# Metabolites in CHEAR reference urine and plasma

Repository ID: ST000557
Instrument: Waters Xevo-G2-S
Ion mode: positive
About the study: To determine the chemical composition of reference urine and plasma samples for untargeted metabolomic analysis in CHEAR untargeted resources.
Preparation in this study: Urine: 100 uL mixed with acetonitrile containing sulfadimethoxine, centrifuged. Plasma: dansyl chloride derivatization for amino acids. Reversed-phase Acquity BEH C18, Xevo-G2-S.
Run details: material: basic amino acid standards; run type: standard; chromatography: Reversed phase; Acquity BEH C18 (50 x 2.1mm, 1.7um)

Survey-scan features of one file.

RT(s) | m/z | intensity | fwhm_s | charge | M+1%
164 | 254.976 | 4.1e2 | 17 | - | -
164 | 559.290 | 4.0e2 | 12 | - | -
164 | 174.950 | 3.8e2 | 9 | - | -
164 | 288.917 | 3.4e2 | 11 | - | -
164 | 396.990 | 3.1e2 | 23 | - | -
164 | 377.045 | 2.8e2 | 4 | - | -
164 | 159.955 | 2.5e2 | 24 | - | -
164 | 254.953 | 2.2e2 | 7 | - | -
164 | 525.133 | 1.8e2 | 8 | - | -
165 | 558.300 | 1.7e3 | 10 | - | -
165 | 390.040 | 7.0e2 | 21 | - | -
165 | 195.522 | 6.9e2 | 6 | - | -
165 | 157.093 | 5.2e2 | 9 | - | -
165 | 569.092 | 4.6e2 | 18 | - | -
165 | 525.103 | 3.7e2 | 10 | - | -
165 | 291.018 | 2.8e2 | 7 | - | -
166 | 312.006 | 9.7e2 | 45 | - | -
166 | 390.079 | 6.1e2 | 16 | - | -
166 | 327.978 | 5.9e2 | 8 | - | -
166 | 141.987 | 5.4e2 | 11 | - | -
166 | 158.094 | 4.6e2 | 6 | - | -
166 | 556.046 | 4.4e2 | 6 | - | -
166 | 171.149 | 3.8e2 | 13 | - | -
166 | 144.981 | 3.3e2 | 6 | - | -
166 | 225.909 | 3.2e2 | 10 | - | -
166 | 251.983 | 3.0e2 | 5 | - | -
167 | 1111.448 | 6.1e2 | 17 | - | -
167 | 293.854 | 4.1e2 | 11 | - | -
167 | 195.534 | 4.0e2 | 9 | - | -
167 | 196.518 | 3.6e2 | 25 | - | -
167 | 251.995 | 3.4e2 | 5 | - | -
167 | 195.036 | 3.3e2 | 11 | - | -
167 | 111.015 | 2.7e2 | 10 | - | -
168 | 182.986 | 1.7e3 | 45 | - | -
168 | 238.055 | 7.9e2 | 11 | - | -
168 | 159.972 | 5.4e2 | 7 | - | -
168 | 278.530 | 3.5e2 | 18 | - | -
168 | 280.054 | 3.1e2 | 7 | - | -
168 | 337.104 | 2.3e2 | 5 | - | -
169 | 286.886 | 4.3e2 | 20 | - | -
